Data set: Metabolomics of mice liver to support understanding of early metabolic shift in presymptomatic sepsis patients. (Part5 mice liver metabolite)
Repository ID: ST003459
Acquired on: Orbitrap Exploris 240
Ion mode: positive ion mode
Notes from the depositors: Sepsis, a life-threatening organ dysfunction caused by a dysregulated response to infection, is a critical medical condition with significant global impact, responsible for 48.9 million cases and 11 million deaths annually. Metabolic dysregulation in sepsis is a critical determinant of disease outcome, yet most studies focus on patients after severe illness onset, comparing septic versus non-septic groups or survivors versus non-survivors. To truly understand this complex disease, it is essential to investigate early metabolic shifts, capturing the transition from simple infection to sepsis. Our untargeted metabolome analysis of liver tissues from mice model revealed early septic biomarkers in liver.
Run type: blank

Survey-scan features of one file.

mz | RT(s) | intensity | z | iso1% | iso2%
637.468 | 557 | 2.2e5 | 2 | 70 | -
237.148 | 557 | 2.1e5 | - | - | -
394.353 | 557 | 1.5e5 | - | - | -
886.479 | 557 | 4.6e5 | - | - | -
233.190 | 557 | 3.0e5 | - | - | -
709.483 | 557 | 2.6e5 | - | - | -
645.466 | 557 | 2.3e5 | 2 | 57 | -
835.450 | 557 | 2.2e5 | - | - | -
747.664 | 557 | 2.2e5 | - | - | -
712.081 | 558 | 3.5e5 | - | - | -
746.402 | 559 | 4.5e5 | - | - | -
709.134 | 559 | 3.4e5 | - | - | -
746.351 | 559 | 2.6e5 | - | - | -
214.216 | 560 | 1.5e5 | - | - | -
158.096 | 561 | 1.0e5 | - | - | -
183.138 | 561 | 7.4e4 | - | - | -
407.337 | 561 | 2.0e5 | - | - | -
789.480 | 561 | 9.8e4 | - | - | -
438.379 | 562 | 1.3e5 | - | - | -
129.052 | 562 | 8.9e4 | - | - | -
175.090 | 563 | 1.1e5 | - | - | -
886.666 | 563 | 8.9e4 | - | - | -
355.285 | 563 | 1.2e5 | - | - | -
253.216 | 564 | 2.0e5 | - | - | -
115.039 | 564 | 1.4e5 | - | - | -
329.280 | 564 | 1.0e5 | - | - | -
221.117 | 564 | 1.0e5 | - | - | -
741.459 | 565 | 2.1e5 | 2 | 74 | -
397.271 | 565 | 3.9e5 | 1 | 28 | -
293.173 | 565 | 2.5e5 | - | - | -
473.345 | 565 | 2.0e5 | - | - | -
443.241 | 565 | 1.4e5 | - | - | -
373.259 | 565 | 1.1e5 | - | - | -
249.206 | 565 | 7.1e4 | - | - | -
271.190 | 566 | 4.7e5 | - | - | -
344.227 | 566 | 3.5e5 | - | - | -
719.446 | 566 | 3.1e5 | 2 | 81 | -
615.456 | 566 | 2.8e5 | 2 | 60 | -
288.217 | 566 | 2.2e5 | - | - | -
267.268 | 566 | 1.7e5 | - | - | -
623.453 | 566 | 1.6e5 | 2 | 75 | -
413.251 | 566 | 1.6e5 | - | - | -
390.358 | 566 | 1.5e5 | - | - | -
402.339 | 566 | 1.0e5 | - | - | -
364.227 | 567 | 2.2e5 | - | - | -
349.181 | 567 | 1.6e5 | - | - | -
115.039 | 567 | 1.3e5 | - | - | -
117.091 | 567 | 9.9e4 | - | - | -
99.044 | 567 | 8.7e4 | - | - | -
121.101 | 567 | 7.1e4 | - | - | -
393.309 | 567 | 2.6e5 | - | - | -
223.169 | 567 | 8.5e4 | - | - | -
697.432 | 568 | 4.0e5 | 2 | 82 | -
87.077 | 569 | 2.5e5 | - | - | -
517.371 | 569 | 1.3e5 | - | - | -
275.258 | 569 | 1.0e5 | - | - | -
135.117 | 569 | 9.6e4 | - | - | -
97.101 | 569 | 9.4e4 | - | - | -
109.065 | 569 | 8.7e4 | - | - | -
255.158 | 569 | 7.5e4 | - | - | -
84.044 | 569 | 7.3e4 | - | - | -
601.440 | 569 | 1.7e5 | - | - | -
115.039 | 569 | 1.4e5 | - | - | -
214.217 | 569 | 1.4e5 | - | - | -
179.107 | 569 | 9.8e4 | - | - | -
661.312 | 569 | 9.6e4 | - | - | -
513.322 | 569 | 8.5e4 | - | - | -
503.822 | 570 | 9.1e4 | - | - | -
704.515 | 570 | 1.4e5 | - | - | -
535.335 | 570 | 1.2e5 | - | - | -
277.180 | 570 | 9.7e4 | - | - | -
660.489 | 571 | 1.9e5 | - | - | -
601.941 | 571 | 1.3e5 | - | - | -
616.462 | 572 | 2.4e5 | - | - | -
654.332 | 572 | 8.9e4 | - | - | -
491.308 | 572 | 8.8e4 | - | - | -
572.437 | 572 | 3.1e5 | - | - | -
199.126 | 572 | 9.4e4 | - | - | -
144.066 | 572 | 7.8e4 | - | - | -
269.209 | 573 | 2.7e5 | - | - | -
280.225 | 573 | 2.4e5 | - | - | -
361.222 | 573 | 2.4e5 | - | - | -
264.253 | 573 | 2.4e5 | - | - | -
434.277 | 573 | 1.4e5 | - | - | -
699.266 | 573 | 1.1e5 | - | - | -
513.322 | 573 | 9.3e4 | - | - | -
85.101 | 573 | 9.1e4 | - | - | -
150.027 | 573 | 8.9e4 | - | - | -
272.258 | 573 | 8.5e4 | - | - | -
484.384 | 574 | 3.4e5 | - | - | -
528.410 | 574 | 3.3e5 | - | - | -
557.348 | 574 | 1.2e5 | - | - | -
206.089 | 574 | 9.1e4 | - | - | -
213.185 | 574 | 8.2e4 | - | - | -
440.358 | 574 | 4.5e5 | - | - | -
408.253 | 574 | 1.8e5 | - | - | -
143.070 | 574 | 7.8e4 | - | - | -
308.279 | 575 | 4.6e5 | - | - | -
335.279 | 575 | 4.4e5 | - | - | -
352.306 | 575 | 3.8e5 | - | - | -
297.242 | 576 | 1.3e5 | - | - | -
446.774 | 576 | 8.1e4 | - | - | -
87.077 | 576 | 2.7e5 | - | - | -
115.039 | 576 | 1.6e5 | - | - | -
223.169 | 576 | 1.0e5 | - | - | -
221.117 | 576 | 9.5e4 | - | - | -
84.044 | 576 | 7.9e4 | - | - | -
127.112 | 576 | 7.7e4 | - | - | -
433.274 | 577 | 4.1e5 | 2 | 51 | -
644.494 | 577 | 2.5e5 | - | - | -
341.172 | 577 | 2.4e5 | - | - | -
320.243 | 577 | 2.0e5 | - | - | -
298.274 | 577 | 1.4e5 | - | - | -
280.263 | 577 | 1.1e5 | - | - | -
267.195 | 577 | 8.1e4 | - | - | -
579.426 | 578 | 1.4e5 | - | - | -
125.096 | 578 | 9.6e4 | - | - | -
323.916 | 578 | 9.3e4 | - | - | -
380.301 | 578 | 9.1e4 | - | - | -
768.478 | 578 | 2.2e5 | - | - | -
241.216 | 578 | 1.8e5 | - | - | -
688.521 | 578 | 1.1e5 | - | - | -
387.274 | 579 | 2.3e5 | - | - | -
452.280 | 579 | 1.8e5 | - | - | -
443.240 | 579 | 9.5e4 | - | - | -
375.290 | 580 | 4.6e5 | 2 | 45 | -
87.084 | 580 | 2.5e5 | - | - | -
298.347 | 580 | 1.2e5 | - | - | -
744.452 | 580 | 7.4e4 | - | - | -
199.133 | 580 | 2.2e5 | - | - | -
179.107 | 580 | 8.9e4 | - | - | -
630.390 | 580 | 8.9e4 | - | - | -
325.178 | 581 | 2.5e5 | - | - | -
593.442 | 581 | 2.5e5 | - | - | -
496.306 | 581 | 2.3e5 | - | - | -
227.164 | 581 | 2.2e5 | - | - | -
139.112 | 581 | 1.7e5 | - | - | -
332.279 | 581 | 1.6e5 | - | - | -
397.304 | 582 | 3.6e5 | 2 | 44 | -
301.216 | 582 | 1.6e5 | - | - | -
121.101 | 582 | 1.5e5 | - | - | -
115.038 | 582 | 1.4e5 | - | - | -
557.413 | 582 | 1.9e5 | 2 | 48 | -
537.535 | 582 | 8.4e4 | - | - | -
70.065 | 582 | 8.0e4 | - | - | -
441.330 | 583 | 1.6e5 | - | - | -
541.335 | 583 | 1.3e5 | - | - | -
237.221 | 583 | 8.0e4 | - | - | -
163.075 | 583 | 7.9e4 | - | - | -
310.208 | 584 | 2.9e5 | - | - | -
177.112 | 584 | 1.8e5 | - | - | -
593.944 | 584 | 1.7e5 | - | - | -
332.860 | 584 | 1.1e5 | - | - | -
253.179 | 584 | 8.2e4 | - | - | -
308.280 | 584 | 7.7e4 | - | - | -
372.347 | 584 | 4.2e5 | - | - | -
394.330 | 584 | 2.7e5 | - | - | -
71.049 | 584 | 1.2e5 | - | - | -
203.081 | 584 | 1.1e5 | - | - | -
183.138 | 584 | 9.9e4 | - | - | -
540.332 | 585 | 3.6e5 | - | - | -
444.362 | 585 | 3.2e5 | 1 | 30 | -
193.143 | 585 | 7.8e4 | - | - | -
243.195 | 585 | 7.3e4 | - | - | -
507.793 | 585 | 6.9e4 | - | - | -
98.079 | 585 | 6.9e4 | - | - | -
449.318 | 586 | 1.4e5 | - | - | -
512.795 | 586 | 9.5e4 | - | - | -
420.319 | 586 | 8.6e4 | - | - | -
343.296 | 587 | 2.1e5 | - | - | -
513.322 | 587 | 8.7e4 | - | - | -
230.183 | 587 | 7.4e4 | - | - | -
125.032 | 587 | 6.5e4 | - | - | -
267.194 | 588 | 1.7e5 | - | - | -
535.400 | 588 | 1.3e5 | - | - | -
535.335 | 588 | 1.1e5 | - | - | -
291.195 | 588 | 8.3e4 | - | - | -
300.290 | 588 | 7.2e4 | - | - | -
517.778 | 588 | 8.5e4 | - | - | -
327.078 | 588 | 8.1e4 | - | - | -
153.127 | 588 | 5.8e4 | - | - | -
227.201 | 589 | 2.8e5 | - | - | -
406.120 | 589 | 2.3e5 | - | - | -
209.190 | 589 | 2.0e5 | - | - | -
244.227 | 589 | 1.1e5 | - | - | -
600.698 | 589 | 8.8e4 | - | - | -
287.269 | 589 | 6.7e4 | - | - | -
119.086 | 589 | 6.2e4 | - | - | -
289.274 | 589 | 5.9e4 | - | - | -
361.222 | 590 | 8.5e4 | - | - | -
535.901 | 590 | 8.0e4 | - | - | -
526.432 | 590 | 7.4e4 | - | - | -
177.956 | 590 | 6.9e4 | - | - | -
114.066 | 590 | 6.8e4 | - | - | -
469.296 | 590 | 8.9e4 | - | - | -
472.780 | 590 | 8.0e4 | - | - | -
172.170 | 590 | 5.9e4 | - | - | -
299.222 | 591 | 1.5e5 | - | - | -
339.214 | 591 | 1.1e5 | - | - | -
272.258 | 591 | 1.1e5 | - | - | -
